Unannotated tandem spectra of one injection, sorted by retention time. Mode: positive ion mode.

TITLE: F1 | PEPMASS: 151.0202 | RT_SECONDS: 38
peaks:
1) 66.0185=287
2) 68.0145=36
3) 68.9811=999
4) 69.9813=166
5) 70.9804=76
6) 82.0149=105
7) 86.9922=213
8) 87.9943=53
9) 96.9882=120
10) 97.9966=44
11) 100.0231=36
12) 105.0055=36
13) 106.9986=45
14) 110.0076=368
15) 111.0099=60
16) 112.0083=58
17) 128.0187=304
18) 129.0206=44

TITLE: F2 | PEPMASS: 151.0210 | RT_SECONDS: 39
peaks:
1) 66.0189=192
2) 68.9818=999
3) 69.9835=86
4) 70.9797=109
5) 82.0126=212
6) 83.0116=30
7) 84.0083=33
8) 86.9912=180
9) 87.9950=28
10) 88.9906=41
11) 96.9867=180
12) 100.0237=77
13) 105.0007=31
14) 110.0105=349
15) 111.0096=68
16) 128.0192=184
17) 129.0191=31
18) 130.0177=42

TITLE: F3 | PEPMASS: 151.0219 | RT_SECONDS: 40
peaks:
1) 66.0193=253
2) 68.0159=40
3) 68.9819=999
4) 69.9836=126
5) 70.9798=105
6) 82.0126=209
7) 83.0140=30
8) 84.0103=35
9) 86.9925=257
10) 87.9951=39
11) 96.9861=124
12) 100.0205=50
13) 105.0067=38
14) 110.0094=504
15) 111.0096=74
16) 112.0057=58
17) 128.0208=209
18) 130.0178=35

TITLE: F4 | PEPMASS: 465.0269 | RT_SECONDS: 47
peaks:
1) 122.9238=204
2) 148.9437=57
3) 166.9530=86
4) 192.0406=65
5) 201.0584=72
6) 256.9736=54
7) 282.0740=169
8) 311.0552=57
9) 381.0782=999
10) 382.0893=227
11) 383.0802=82
12) 383.1506=72
13) 418.9986=57

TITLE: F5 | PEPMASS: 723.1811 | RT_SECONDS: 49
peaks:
1) 262.8164=11
2) 362.1169=18
3) 380.9285=13
4) 381.0791=999
5) 381.2727=13
6) 382.0840=149
7) 382.1563=26
8) 383.0810=116
9) 384.0851=16

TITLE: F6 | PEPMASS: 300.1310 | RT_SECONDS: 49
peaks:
1) 74.0654=38
2) 93.0700=29
3) 99.0546=28
4) 104.0583=28
5) 115.0400=37
6) 116.0781=32
7) 118.0868=32
8) 121.0641=999
9) 122.0688=109
10) 123.0705=39
11) 127.0389=24
12) 144.0667=50
13) 150.0905=59
14) 162.0763=67
15) 282.1329=343
16) 283.1367=42
17) 284.1411=26

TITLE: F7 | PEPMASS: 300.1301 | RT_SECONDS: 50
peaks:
1) 72.0801=92
2) 93.0683=54
3) 97.0294=34
4) 103.0538=27
5) 118.0862=70
6) 121.0646=999
7) 122.0673=101
8) 127.0371=23
9) 144.0638=54
10) 150.0921=139
11) 151.0919=27
12) 162.0777=58
13) 196.0493=23
14) 203.1523=25
15) 237.0446=22
16) 264.1200=45
17) 282.1353=182
18) 283.1370=48

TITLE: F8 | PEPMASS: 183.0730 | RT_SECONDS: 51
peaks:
1) 67.0533=61
2) 69.0330=999
3) 70.0334=75
4) 77.0367=80
5) 83.0469=294
6) 85.0274=433
7) 87.0444=114
8) 91.0534=295
9) 95.0470=176
10) 98.9821=105
11) 99.0454=99
12) 103.0370=83
13) 104.1076=68
14) 111.0442=142
15) 118.0574=57
16) 119.0531=107
17) 136.0736=221
18) 147.0428=63

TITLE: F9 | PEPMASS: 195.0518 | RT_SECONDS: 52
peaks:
1) 77.0380=417
2) 78.0434=38
3) 79.0524=87
4) 81.0339=85
5) 81.0689=131
6) 91.0540=444
7) 92.0556=54
8) 93.0709=276
9) 95.0488=54
10) 103.0537=255
11) 105.0429=60
12) 105.0701=83
13) 109.0640=44
14) 119.0578=38
15) 121.0648=999
16) 122.0674=152
17) 131.0479=78
18) 149.0605=240

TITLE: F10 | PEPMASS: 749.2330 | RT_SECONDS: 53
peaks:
1) 121.0647=11
2) 149.0590=74
3) 163.0604=33
4) 167.0707=67
5) 177.0546=102
6) 195.0654=999
7) 196.0686=80
8) 197.0771=19
9) 213.0760=855
10) 214.0796=76
11) 215.0867=14
12) 325.1133=13
13) 339.1080=19
14) 357.1207=36
15) 375.1299=21

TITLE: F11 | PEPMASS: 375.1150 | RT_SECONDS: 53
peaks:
1) 105.1105=73
2) 109.0388=61
3) 121.0654=323
4) 127.0400=107
5) 139.0745=80
6) 149.0611=999
7) 149.1249=104
8) 150.0708=121
9) 159.0416=122
10) 167.0685=125
11) 177.0534=582
12) 178.0594=84
13) 179.0711=191
14) 195.0627=326
15) 196.1113=62
16) 197.0779=189
17) 213.0725=86
18) 215.0901=209

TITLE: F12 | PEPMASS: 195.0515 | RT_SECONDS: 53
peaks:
1) 77.0380=303
2) 78.0401=26
3) 79.0556=117
4) 81.0341=83
5) 81.0699=169
6) 91.0546=450
7) 92.0576=28
8) 93.0696=356
9) 95.0518=37
10) 103.0543=187
11) 105.0450=44
12) 105.0726=36
13) 121.0645=999
14) 122.0664=59
15) 131.0502=47
16) 149.0611=248
17) 150.0625=33
18) 159.0407=38

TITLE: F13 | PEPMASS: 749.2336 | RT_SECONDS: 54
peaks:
1) 121.0659=14
2) 149.0596=76
3) 163.0620=26
4) 167.0700=62
5) 177.0541=107
6) 178.0584=15
7) 179.0685=12
8) 195.0651=999
9) 196.0692=99
10) 197.0792=23
11) 213.0757=892
12) 214.0785=80
13) 215.0905=22
14) 325.1136=17
15) 339.1058=31
16) 357.1158=30
17) 375.1343=34

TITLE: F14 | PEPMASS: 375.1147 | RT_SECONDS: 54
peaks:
1) 105.0666=68
2) 109.0308=46
3) 121.0643=114
4) 149.0591=999
5) 150.0625=131
6) 151.0752=93
7) 159.0415=41
8) 167.0769=52
9) 168.1283=36
10) 177.0548=335
11) 178.0602=44
12) 179.0688=114
13) 195.0647=277
14) 197.0737=142
15) 213.0715=40
16) 215.0905=84
17) 215.1194=81
18) 243.0716=53

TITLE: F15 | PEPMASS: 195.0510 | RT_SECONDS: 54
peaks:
1) 65.0381=30
2) 77.0386=387
3) 78.0425=33
4) 79.0541=106
5) 81.0326=56
6) 81.0687=172
7) 91.0539=556
8) 92.0557=25
9) 93.0687=350
10) 94.0747=28
11) 95.0536=29
12) 103.0537=305
13) 105.0435=30
14) 105.0715=87
15) 121.0645=999
16) 122.0680=68
17) 131.0474=54
18) 149.0602=225

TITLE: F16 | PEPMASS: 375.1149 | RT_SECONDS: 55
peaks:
1) 109.0651=88
2) 121.0647=212
3) 149.0593=999
4) 150.0631=216
5) 161.0565=76
6) 162.0678=57
7) 167.0695=111
8) 167.0941=99
9) 177.0547=458
10) 178.0521=91
11) 179.0666=138
12) 181.0903=55
13) 195.0648=384
14) 196.0746=86
15) 197.0767=155
16) 209.1012=72
17) 213.0726=87
18) 215.0945=98

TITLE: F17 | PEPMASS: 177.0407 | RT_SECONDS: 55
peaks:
1) 77.0381=999
2) 78.0458=61
3) 79.0526=377
4) 81.0474=69
5) 81.0689=98
6) 91.0537=919
7) 93.0703=390
8) 95.0475=163
9) 103.0550=333
10) 105.0699=410
11) 121.0686=206
12) 122.0705=65
13) 131.0488=123
14) 132.0798=119
15) 133.0634=76
16) 134.0941=74
17) 149.0627=135
18) 159.0452=107

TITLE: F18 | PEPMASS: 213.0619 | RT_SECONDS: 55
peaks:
1) 70.0668=47
2) 77.0376=196
3) 79.0550=137
4) 81.0702=234
5) 91.0554=268
6) 93.0686=397
7) 103.0559=151
8) 105.0431=54
9) 105.0704=247
10) 111.0441=61
11) 121.0657=999
12) 122.0731=55
13) 131.0455=105
14) 131.0716=65
15) 133.0799=53
16) 149.0601=238
17) 150.0613=46
18) 177.0603=75

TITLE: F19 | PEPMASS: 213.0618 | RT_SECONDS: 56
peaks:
1) 77.0378=227
2) 81.0702=389
3) 91.0546=228
4) 93.0702=409
5) 95.0467=123
6) 103.0577=145
7) 105.0446=61
8) 105.0717=163
9) 109.0621=107
10) 111.0486=76
11) 121.0649=999
12) 126.0696=64
13) 131.0474=100
14) 133.0675=82
15) 149.0626=293
16) 150.0632=79
17) 151.0640=80
18) 179.0712=81

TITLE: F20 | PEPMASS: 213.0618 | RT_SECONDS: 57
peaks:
1) 77.0386=169
2) 79.0537=110
3) 81.0698=192
4) 91.0542=232
5) 92.0589=51
6) 93.0697=301
7) 103.0548=158
8) 105.0415=58
9) 105.0692=88
10) 107.0517=40
11) 109.0654=104
12) 111.0455=162
13) 121.0639=999
14) 122.0690=110
15) 131.0519=60
16) 133.0652=55
17) 135.0747=40
18) 149.0590=286

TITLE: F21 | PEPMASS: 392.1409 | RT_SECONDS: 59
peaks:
1) 85.0244=57
2) 91.0587=47
3) 121.0689=125
4) 145.0516=42
5) 149.0595=999
6) 150.0600=62
7) 159.0414=52
8) 165.1007=48
9) 167.0688=246
10) 168.0680=47
11) 175.0435=41
12) 177.0544=597
13) 178.0591=49
14) 179.0734=74
15) 195.0633=621
16) 196.0673=51
17) 197.0811=64
18) 213.0810=82

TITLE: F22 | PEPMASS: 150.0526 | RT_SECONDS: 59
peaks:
1) 65.0366=82
2) 77.0377=999
3) 78.0466=127
4) 79.0550=100
5) 81.0340=50
6) 91.0537=656
7) 92.0634=59
8) 93.0707=112
9) 95.0479=74
10) 103.0539=194
11) 105.0442=118
12) 121.0670=164
13) 150.0500=49

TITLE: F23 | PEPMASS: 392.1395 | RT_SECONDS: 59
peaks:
1) 85.0231=47
2) 97.0262=75
3) 121.0686=160
4) 145.0515=68
5) 149.0606=999
6) 150.0674=64
7) 160.0508=106
8) 167.0682=203
9) 177.0546=748
10) 178.0592=61
11) 179.0780=95
12) 194.0504=63
13) 195.0686=557
14) 196.0599=98
15) 197.0743=72
16) 198.0878=81
17) 213.0769=96
18) 215.0963=52

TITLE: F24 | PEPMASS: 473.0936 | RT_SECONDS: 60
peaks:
1) 83.0579=45
2) 98.9812=122
3) 121.0638=56
4) 145.0459=91
5) 149.0582=628
6) 150.0663=70
7) 163.0484=52
8) 164.0858=48
9) 167.0696=189
10) 177.0536=596
11) 178.0550=98
12) 179.0738=158
13) 195.0649=999
14) 196.0658=115
15) 197.0764=105
16) 198.0722=43
17) 213.0762=399
18) 215.0906=128

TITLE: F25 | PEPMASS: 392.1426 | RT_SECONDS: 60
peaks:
1) 79.0543=91
2) 81.0808=62
3) 105.0689=78
4) 109.0275=48
5) 121.0656=237
6) 123.0712=49
7) 137.0583=55
8) 149.0616=999
9) 150.0611=159
10) 159.0424=100
11) 167.0690=189
12) 177.0560=849
13) 178.0609=63
14) 179.0723=106
15) 195.0653=888
16) 213.0701=52
17) 215.0890=54
18) 233.0941=50

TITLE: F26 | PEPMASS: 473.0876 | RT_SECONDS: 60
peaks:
1) 85.0276=80
2) 86.0919=49
3) 98.9843=112
4) 121.0660=58
5) 149.0605=570
6) 150.0644=76
7) 159.0452=48
8) 163.0556=69
9) 167.0693=264
10) 177.0544=572
11) 179.0668=137
12) 195.0666=999
13) 196.0642=72
14) 197.0779=141
15) 198.0883=82
16) 213.0781=211
17) 214.0752=74
18) 261.0341=50

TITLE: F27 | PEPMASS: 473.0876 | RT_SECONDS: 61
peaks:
1) 85.0259=67
2) 98.9870=122
3) 121.0612=41
4) 149.0594=617
5) 150.0599=72
6) 163.0382=42
7) 167.0701=269
8) 177.0558=427
9) 178.0503=84
10) 179.0758=110
11) 195.0652=999
12) 196.0676=96
13) 197.0795=79
14) 213.0758=278
15) 214.0933=47
16) 215.0943=84
17) 325.0747=42

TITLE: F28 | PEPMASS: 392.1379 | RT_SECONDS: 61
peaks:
1) 105.0685=78
2) 107.0517=61
3) 121.0633=283
4) 123.0750=40
5) 127.0597=51
6) 135.0826=51
7) 149.0600=999
8) 150.0652=74
9) 161.0605=47
10) 167.0697=183
11) 168.0740=54
12) 177.0543=628
13) 178.0587=43
14) 179.0717=108
15) 195.0644=524
16) 196.0669=122
17) 213.0748=41
18) 215.0919=45

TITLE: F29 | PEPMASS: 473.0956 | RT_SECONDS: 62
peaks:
1) 98.9839=134
2) 121.0640=49
3) 139.0688=48
4) 149.0592=565
5) 159.0404=40
6) 163.0397=53
7) 167.0684=144
8) 177.0558=328
9) 178.0604=58
10) 179.0676=53
11) 195.0643=999
12) 195.1429=60
13) 196.0683=182
14) 197.0780=95
15) 213.0880=58
16) 214.0811=74
17) 215.0915=92
18) 225.0056=50

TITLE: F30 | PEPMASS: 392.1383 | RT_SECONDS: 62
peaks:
1) 80.0550=30
2) 85.0306=61
3) 121.0646=93
4) 122.0712=28
5) 131.0494=38
6) 149.0593=999
7) 150.0612=90
8) 159.0400=45
9) 167.0683=156
10) 168.0762=31
11) 177.0551=505
12) 178.0577=81
13) 179.0656=98
14) 195.0663=382
15) 196.0732=53
16) 197.0778=37
17) 211.0580=31
18) 215.0878=51

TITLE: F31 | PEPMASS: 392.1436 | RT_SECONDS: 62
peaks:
1) 69.0323=36
2) 85.0274=60
3) 105.0702=42
4) 121.0611=108
5) 122.0700=49
6) 145.0513=64
7) 149.0593=999
8) 150.0622=200
9) 159.0511=43
10) 167.0742=189
11) 168.2059=33
12) 177.0550=595
13) 178.0578=106
14) 179.0666=129
15) 195.0654=476
16) 196.0656=56
17) 213.0717=114
18) 215.0872=57

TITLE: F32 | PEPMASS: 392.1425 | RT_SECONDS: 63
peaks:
1) 85.0276=92
2) 93.0771=45
3) 105.0695=54
4) 121.0680=140
5) 122.0674=51
6) 149.0604=999
7) 150.0642=151
8) 159.0396=46
9) 167.0705=165
10) 168.0931=91
11) 177.0539=778
12) 178.0581=109
13) 179.0711=101
14) 195.0646=563
15) 195.1951=51
16) 196.0643=109
17) 209.1103=46
18) 213.0773=91

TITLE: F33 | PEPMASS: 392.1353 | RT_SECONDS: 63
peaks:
1) 93.0706=46
2) 121.0698=129
3) 134.0618=32
4) 147.0437=38
5) 149.0596=999
6) 150.0626=76
7) 159.0442=35
8) 167.0671=178
9) 175.0449=37
10) 177.0543=542
11) 178.0583=128
12) 179.0689=123
13) 195.0635=694
14) 196.0657=72
15) 197.0801=65
16) 213.0867=75
17) 215.0796=42
18) 261.0602=48

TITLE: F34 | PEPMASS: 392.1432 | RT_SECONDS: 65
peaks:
1) 85.0320=54
2) 95.1037=38
3) 103.0497=42
4) 105.0679=49
5) 109.0623=42
6) 121.0650=118
7) 149.0601=999
8) 150.0728=52
9) 151.0736=50
10) 159.0518=45
11) 167.0690=219
12) 177.0539=519
13) 178.0573=63
14) 179.0715=89
15) 195.0657=589
16) 196.0674=66
17) 215.0966=43
18) 325.2094=39

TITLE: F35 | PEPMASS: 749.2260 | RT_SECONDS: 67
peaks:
1) 145.0530=24
2) 149.0591=90
3) 163.0639=30
4) 167.0702=106
5) 177.0578=82
6) 179.0699=20
7) 195.0647=999
8) 195.2186=18
9) 196.0692=118
10) 197.0735=16
11) 197.1171=15
12) 213.0756=907
13) 214.0800=85
14) 215.0831=25
15) 325.1178=39
16) 339.1038=40
17) 357.1223=51
18) 375.1281=53

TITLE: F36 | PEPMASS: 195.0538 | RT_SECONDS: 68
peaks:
1) 77.0384=324
2) 78.0470=38
3) 79.0557=108
4) 81.0345=81
5) 81.0691=155
6) 91.0538=486
7) 92.0550=41
8) 93.0700=430
9) 94.0743=52
10) 95.0508=41
11) 103.0542=292
12) 105.0417=69
13) 105.0698=46
14) 121.0647=999
15) 131.0473=157
16) 135.0474=61
17) 149.0606=234
18) 150.0633=55

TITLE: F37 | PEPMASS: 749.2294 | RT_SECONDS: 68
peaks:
1) 121.0629=17
2) 145.0503=16
3) 149.0622=76
4) 163.0591=51
5) 167.0704=84
6) 177.0559=97
7) 178.0608=19
8) 195.0651=999
9) 196.0679=106
10) 197.0751=28
11) 213.0752=958
12) 214.0796=115
13) 215.0830=26
14) 325.1083=21
15) 339.1134=21
16) 357.1143=30
17) 358.1219=24
18) 375.1313=52

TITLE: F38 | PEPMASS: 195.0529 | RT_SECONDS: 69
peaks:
1) 77.0369=436
2) 79.0552=68
3) 81.0352=62
4) 81.0680=95
5) 91.0535=562
6) 92.0628=32
7) 93.0709=296
8) 95.0505=66
9) 103.0545=148
10) 104.0750=32
11) 105.0492=56
12) 105.0690=77
13) 106.0690=31
14) 121.0645=999
15) 122.0685=122
16) 131.0515=79
17) 132.0641=31
18) 149.0604=235

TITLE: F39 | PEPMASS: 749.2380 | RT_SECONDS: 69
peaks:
1) 85.0273=13
2) 145.0497=22
3) 149.0587=90
4) 163.0596=27
5) 167.0683=64
6) 177.0562=98
7) 178.0633=14
8) 195.0658=992
9) 196.0694=119
10) 197.1124=11
11) 213.0757=999
12) 214.0770=65
13) 215.0889=12
14) 325.1148=32
15) 325.1784=12
16) 339.1021=52
17) 357.1235=47
18) 375.1245=35

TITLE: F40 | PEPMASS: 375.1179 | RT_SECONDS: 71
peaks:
1) 93.0668=70
2) 121.0663=148
3) 121.0926=70
4) 133.0647=59
5) 149.0589=999
6) 150.0620=87
7) 167.0737=105
8) 177.0584=303
9) 179.0760=59
10) 195.0683=230
11) 197.0829=62
12) 213.0804=88
13) 215.0827=53

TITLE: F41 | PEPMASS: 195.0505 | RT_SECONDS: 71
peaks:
1) 65.0409=26
2) 77.0378=474
3) 78.0409=70
4) 79.0549=81
5) 81.0335=62
6) 81.0719=70
7) 91.0543=588
8) 93.0693=435
9) 94.0761=34
10) 95.0499=38
11) 103.0527=284
12) 105.0464=36
13) 107.0462=33
14) 121.0649=999
15) 122.0663=91
16) 131.0521=35
17) 149.0614=193
18) 153.1065=25

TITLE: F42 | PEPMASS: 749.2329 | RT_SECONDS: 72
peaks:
1) 121.0650=13
2) 149.0596=92
3) 163.0596=23
4) 167.0711=53
5) 177.0539=83
6) 195.0654=999
7) 196.0679=110
8) 197.0780=13
9) 213.0763=799
10) 214.0792=98
11) 325.1180=11
12) 339.1085=15
13) 357.1201=31
14) 375.1393=30

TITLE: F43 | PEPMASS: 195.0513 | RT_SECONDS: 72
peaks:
1) 77.0371=388
2) 78.0455=26
3) 79.0543=99
4) 81.0317=39
5) 81.0710=96
6) 91.0548=462
7) 92.0570=51
8) 93.0703=276
9) 94.0743=50
10) 95.0498=41
11) 103.0546=271
12) 105.0427=35
13) 105.0698=70
14) 107.0497=33
15) 121.0643=999
16) 122.0689=98
17) 131.0508=68
18) 149.0608=193

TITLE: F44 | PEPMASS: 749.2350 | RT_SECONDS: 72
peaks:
1) 121.0655=14
2) 145.0482=17
3) 149.0605=80
4) 163.0607=35
5) 167.0710=68
6) 177.0547=95
7) 178.0563=15
8) 195.0661=999
9) 196.0681=110
10) 197.0711=14
11) 213.0765=825
12) 214.0789=97
13) 215.0826=16
14) 325.1090=22
15) 339.1067=29
16) 357.1187=37
17) 358.1194=12
18) 375.1284=23

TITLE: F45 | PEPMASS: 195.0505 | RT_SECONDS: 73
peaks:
1) 77.0388=519
2) 79.0530=106
3) 81.0334=109
4) 81.0706=114
5) 91.0541=685
6) 93.0697=517
7) 94.0703=35
8) 95.0500=94
9) 103.0545=402
10) 104.0563=41
11) 105.0436=90
12) 105.0677=69
13) 119.0527=37
14) 121.0658=999
15) 122.0698=156
16) 131.0518=92
17) 134.0355=37
18) 149.0587=208

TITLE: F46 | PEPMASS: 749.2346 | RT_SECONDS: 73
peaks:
1) 149.0594=87
2) 163.0591=32
3) 167.0709=60
4) 168.0744=10
5) 177.0546=93
6) 195.0658=999
7) 196.0683=106
8) 197.0729=11
9) 213.0759=881
10) 214.0815=76
11) 215.0793=19
12) 325.1107=19
13) 339.1120=19
14) 357.1209=37
15) 375.1316=27

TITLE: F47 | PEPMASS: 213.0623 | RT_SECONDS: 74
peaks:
1) 68.9958=51
2) 77.0378=113
3) 79.0553=72
4) 81.0418=70
5) 81.0702=142
6) 91.0551=385
7) 92.0552=67
8) 93.0696=449
9) 103.0536=100
10) 121.0658=999
11) 122.0689=59
12) 147.1278=58
13) 149.0594=350
14) 159.0428=74
15) 177.0486=67

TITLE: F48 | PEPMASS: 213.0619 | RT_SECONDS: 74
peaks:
1) 77.0390=204
2) 79.0524=98
3) 81.0314=64
4) 81.0733=89
5) 91.0546=243
6) 93.0705=276
7) 94.0685=58
8) 99.0045=63
9) 103.0562=216
10) 105.0685=100
11) 107.0476=85
12) 121.0653=999
13) 122.0731=56
14) 131.0434=62
15) 149.0629=160
16) 150.0605=42

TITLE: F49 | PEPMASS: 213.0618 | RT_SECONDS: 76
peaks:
1) 77.0376=286
2) 79.0579=69
3) 81.0310=51
4) 81.0692=78
5) 89.0336=57
6) 89.0737=52
7) 91.0537=286
8) 93.0708=610
9) 95.0479=55
10) 103.0567=86
11) 103.0815=57
12) 105.0433=89
13) 121.0646=999
14) 122.0694=101
15) 131.0580=60
16) 145.0952=54
17) 149.0574=350

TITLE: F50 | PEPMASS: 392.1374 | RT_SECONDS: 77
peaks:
1) 85.0284=62
2) 91.0516=22
3) 105.0705=29
4) 121.0650=139
5) 127.0418=25
6) 145.0505=29
7) 149.0600=999
8) 150.0623=114
9) 159.0464=37
10) 167.0681=146
11) 177.0549=530
12) 178.0587=56
13) 179.0704=20
14) 195.0652=487
15) 196.0706=66
16) 197.0718=31
17) 197.1081=29
18) 213.0760=31

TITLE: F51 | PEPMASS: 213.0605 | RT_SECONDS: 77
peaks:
1) 77.0381=264
2) 81.0695=165
3) 91.0534=397
4) 93.0706=384
5) 94.0788=50
6) 103.0529=278
7) 105.0416=63
8) 105.0720=113
9) 109.0228=53
10) 121.0642=999
11) 122.0655=87
12) 148.9825=51
13) 149.0611=264
14) 177.0501=74

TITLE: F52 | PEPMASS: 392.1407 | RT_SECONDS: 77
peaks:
1) 81.0691=26
2) 85.0267=55
3) 121.0647=150
4) 131.0499=22
5) 145.0500=26
6) 149.0604=999
7) 150.0636=103
8) 159.0430=26
9) 167.0711=120
10) 167.1170=19
11) 177.0550=583
12) 178.0569=88
13) 179.0672=29
14) 195.0648=583
15) 196.0707=78
16) 197.0832=30
17) 213.0782=40
18) 214.0814=25

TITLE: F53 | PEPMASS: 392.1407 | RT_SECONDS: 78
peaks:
1) 81.0683=25
2) 85.0276=49
3) 107.0494=27
4) 121.0659=157
5) 127.0460=29
6) 145.0530=25
7) 147.0374=28
8) 149.0598=999
9) 150.0645=109
10) 159.0478=31
11) 167.0709=232
12) 168.0763=29
13) 177.0541=598
14) 178.0599=81
15) 195.0654=582
16) 196.0731=62
17) 197.0723=24
18) 213.0802=42

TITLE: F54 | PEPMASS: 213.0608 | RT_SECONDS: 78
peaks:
1) 77.0365=159
2) 79.0518=179
3) 81.0689=88
4) 91.0577=151
5) 93.0719=222
6) 95.0853=91
7) 103.0538=108
8) 105.0669=85
9) 121.0631=999
10) 122.0708=83
11) 131.0509=84
12) 133.0637=62
13) 149.0632=232
14) 159.0436=96
15) 177.0591=53

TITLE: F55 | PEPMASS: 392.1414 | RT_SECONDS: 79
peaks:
1) 73.0277=22
2) 79.0527=30
3) 85.0286=27
4) 93.0698=34
5) 105.0716=25
6) 121.0654=124
7) 122.0697=25
8) 149.0595=999
9) 150.0646=119
10) 159.0441=42
11) 167.0708=184
12) 168.0725=23
13) 177.0550=627
14) 178.0586=63
15) 179.0652=52
16) 195.0651=584
17) 196.0683=80
18) 213.0752=66

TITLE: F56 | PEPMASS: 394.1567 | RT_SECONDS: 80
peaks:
1) 69.0310=34
2) 85.0312=78
3) 116.0883=35
4) 121.0643=141
5) 127.0338=52
6) 133.0564=38
7) 149.0597=999
8) 150.0651=177
9) 151.0719=47
10) 167.0724=88
11) 168.0793=37
12) 177.0567=512
13) 178.0609=201
14) 179.0695=187
15) 195.0679=459
16) 196.0677=158
17) 197.0754=51
18) 215.0897=125

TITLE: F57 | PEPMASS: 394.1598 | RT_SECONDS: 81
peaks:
1) 69.0332=63
2) 79.0539=75
3) 85.0255=82
4) 121.0618=234
5) 135.0777=110
6) 149.0612=999
7) 150.0646=97
8) 167.0695=238
9) 168.0720=71
10) 177.0572=528
11) 178.0604=107
12) 179.0696=539
13) 180.0728=72
14) 195.0659=547
15) 196.0688=213
16) 197.0797=216
17) 198.1012=67
18) 215.0925=226

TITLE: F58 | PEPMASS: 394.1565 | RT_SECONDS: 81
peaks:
1) 85.0284=49
2) 93.0682=49
3) 121.0629=158
4) 122.0664=106
5) 145.0484=65
6) 149.0598=999
7) 150.0615=249
8) 151.0696=76
9) 167.0728=167
10) 168.0729=73
11) 177.0548=408
12) 178.0632=122
13) 179.0705=580
14) 180.0709=93
15) 195.0647=533
16) 196.0682=177
17) 197.0791=227
18) 215.0935=160

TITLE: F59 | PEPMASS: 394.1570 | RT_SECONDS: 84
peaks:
1) 85.0296=76
2) 109.0647=60
3) 121.0656=66
4) 133.0648=66
5) 135.0814=137
6) 149.0592=339
7) 150.0632=95
8) 151.0734=155
9) 161.0635=121
10) 167.0694=66
11) 177.0554=181
12) 178.0552=39
13) 179.0724=999
14) 180.0728=155
15) 195.0661=242
16) 197.0781=372
17) 215.0923=328
18) 216.0881=48

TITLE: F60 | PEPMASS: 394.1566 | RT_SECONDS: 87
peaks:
1) 81.0682=32
2) 85.0264=48
3) 109.0631=45
4) 133.0615=31
5) 135.0852=109
6) 137.0605=43
7) 149.0589=70
8) 150.0592=50
9) 151.0775=100
10) 161.0606=94
11) 177.0548=46
12) 179.0699=999
13) 180.0684=80
14) 195.0632=77
15) 197.0796=235
16) 198.0863=43
17) 215.0915=261
18) 216.0991=60

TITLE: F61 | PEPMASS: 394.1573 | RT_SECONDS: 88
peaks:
1) 81.0692=59
2) 85.0278=35
3) 109.0645=45
4) 133.0661=48
5) 135.0806=154
6) 149.0591=58
7) 151.0748=108
8) 153.0475=28
9) 161.0587=80
10) 177.0584=44
11) 179.0702=999
12) 180.0762=123
13) 195.0709=36
14) 196.0819=27
15) 197.0807=201
16) 198.0875=29
17) 215.0908=241
18) 216.0964=55

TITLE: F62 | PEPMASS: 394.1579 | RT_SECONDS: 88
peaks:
1) 81.0682=47
2) 85.0289=36
3) 97.0260=24
4) 109.0617=55
5) 133.0677=38
6) 135.0802=99
7) 145.0474=22
8) 149.0555=40
9) 151.0751=91
10) 161.0639=95
11) 162.0607=26
12) 167.0679=25
13) 177.0522=41
14) 179.0712=999
15) 180.0746=123
16) 197.0819=236
17) 215.0941=245
18) 216.0942=48

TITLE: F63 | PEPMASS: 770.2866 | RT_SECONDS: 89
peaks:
1) 179.0688=225
2) 180.0814=71
3) 197.0800=442
4) 198.0864=82
5) 213.0938=48
6) 215.0927=740
7) 216.0954=166
8) 275.9920=45
9) 359.1378=156
10) 360.1527=42
11) 377.1512=80
12) 394.1702=999
13) 395.1772=259
14) 396.1819=56

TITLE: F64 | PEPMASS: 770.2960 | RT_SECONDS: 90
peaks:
1) 178.0720=46
2) 179.0701=513
3) 197.0848=590
4) 198.0843=159
5) 213.0706=50
6) 215.0907=845
7) 216.1126=86
8) 341.1396=82
9) 359.1371=221
10) 360.1491=50
11) 377.1449=108
12) 378.1482=47
13) 379.1746=49
14) 394.1714=999
15) 395.1717=160

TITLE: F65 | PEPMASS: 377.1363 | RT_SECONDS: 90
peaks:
1) 81.0678=182
2) 82.0733=53
3) 105.0726=75
4) 109.0666=85
5) 111.0416=60
6) 121.0692=48
7) 123.0730=52
8) 135.0792=146
9) 137.0599=144
10) 151.0737=150
11) 152.0772=70
12) 153.0540=81
13) 161.0610=77
14) 169.0834=61
15) 179.0693=999
16) 197.0879=292
17) 215.0943=595
18) 216.0893=67

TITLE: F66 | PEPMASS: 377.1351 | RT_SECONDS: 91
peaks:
1) 81.0693=123
2) 109.0649=153
3) 133.0670=108
4) 135.0837=88
5) 137.0557=78
6) 151.0762=215
7) 152.0996=62
8) 161.0638=112
9) 179.0694=999
10) 180.0710=210
11) 181.0752=55
12) 197.0796=398
13) 215.0898=605
14) 216.1072=100

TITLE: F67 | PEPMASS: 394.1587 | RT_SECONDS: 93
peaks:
1) 81.0710=20
2) 85.0292=33
3) 107.1167=22
4) 109.0636=21
5) 133.0652=51
6) 135.0798=175
7) 136.0775=26
8) 137.0607=42
9) 149.0579=69
10) 151.0758=112
11) 153.0871=47
12) 161.0649=42
13) 162.0599=26
14) 179.0717=999
15) 180.0749=100
16) 197.0811=211
17) 215.0906=316
18) 216.0872=41

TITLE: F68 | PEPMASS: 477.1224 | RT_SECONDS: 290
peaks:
1) 85.0289=30
2) 97.0282=124
3) 123.0439=66
4) 127.0365=43
5) 137.0215=26
6) 145.0312=23
7) 153.0561=52
8) 163.0392=999
9) 164.0396=100
10) 165.0583=33
11) 181.0499=32
12) 307.0743=33
13) 325.0928=209
14) 325.2427=25
15) 326.0976=47
16) 327.0963=21

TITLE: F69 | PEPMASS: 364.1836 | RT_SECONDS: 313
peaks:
1) 75.0417=73
2) 81.0661=94
3) 85.0264=169
4) 89.8710=65
5) 93.0691=362
6) 95.0849=82
7) 107.0845=90
8) 111.0794=172
9) 121.1021=999
10) 122.1054=141
11) 123.1211=157
12) 139.1111=427
13) 140.1138=99
14) 141.9850=73
15) 149.1001=137
16) 163.0786=67
17) 167.1055=498
18) 185.1383=66

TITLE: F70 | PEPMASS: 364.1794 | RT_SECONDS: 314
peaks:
1) 75.0442=176
2) 81.0685=84
3) 85.0303=132
4) 93.0712=452
5) 95.0836=56
6) 111.0843=78
7) 121.0672=60
8) 121.1005=999
9) 122.1057=62
10) 123.1190=128
11) 127.0397=59
12) 133.1044=70
13) 139.1146=250
14) 145.0489=63
15) 149.0997=127
16) 150.0979=56
17) 167.1042=364
18) 168.1149=55

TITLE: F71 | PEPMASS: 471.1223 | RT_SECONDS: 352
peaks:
1) 71.0496=231
2) 83.0464=23
3) 85.0283=413
4) 87.0418=36
5) 99.0413=19
6) 103.0377=33
7) 111.0437=21
8) 127.0447=21
9) 129.0539=214
10) 130.0611=20
11) 135.0457=20
12) 147.0638=89
13) 163.0387=999
14) 164.0411=85
15) 181.0499=61
16) 307.0594=22
17) 325.0967=115
18) 326.0947=29

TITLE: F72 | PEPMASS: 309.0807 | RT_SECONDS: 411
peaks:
1) 79.0525=50
2) 83.0497=41
3) 93.0683=65
4) 94.0774=67
5) 111.0475=42
6) 117.0318=89
7) 121.0969=58
8) 123.0802=41
9) 135.0436=94
10) 145.0339=104
11) 163.0399=999
12) 164.0437=153
13) 165.0626=56
14) 219.1141=42

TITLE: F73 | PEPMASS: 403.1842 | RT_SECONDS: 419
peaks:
1) 83.0847=104
2) 107.0877=70
3) 111.0823=175
4) 121.0654=85
5) 123.1139=97
6) 139.0757=469
7) 143.1072=75
8) 151.0742=174
9) 152.0726=63
10) 157.0850=999
11) 158.0957=69
12) 179.0694=77
13) 183.1065=123
14) 197.0759=73
15) 271.1288=81
16) 289.1389=87
17) 317.1741=63
18) 349.2074=59

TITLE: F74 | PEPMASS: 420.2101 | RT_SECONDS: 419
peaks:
1) 111.0810=115
2) 139.0748=473
3) 151.0730=128
4) 157.0861=999
5) 158.0923=56
6) 159.0835=55
7) 179.0753=120
8) 197.0823=59
9) 197.1105=87
10) 199.1060=51
11) 229.1084=82
12) 273.1939=58
13) 315.1165=61
14) 317.1370=85
15) 317.2140=51
16) 335.2068=62
17) 365.2051=72
18) 367.1790=61

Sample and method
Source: Eremophila grandiflora
Acquired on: micrOTOF-Q II
Preparation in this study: Leaf material extracted (weight normalised), 50% acetonitrile extract, LC-MS/MS on micrOTOF-Q II, used for feature-based molecular networking.
Study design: Leaf extracts of 291 species and subspecies of the plant tribe Myoporeae, mainly Eremophila, were profiled by untargeted LC-MS/MS to build a molecular network of chemical diversity. Samples are grouped by phylogenetic clade, leaf traits, pollination, distribution and traditional use. Pooled QC samples are included.
Material: leaf extract
Phylogenetic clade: h11
Setting: eremean
Dataset: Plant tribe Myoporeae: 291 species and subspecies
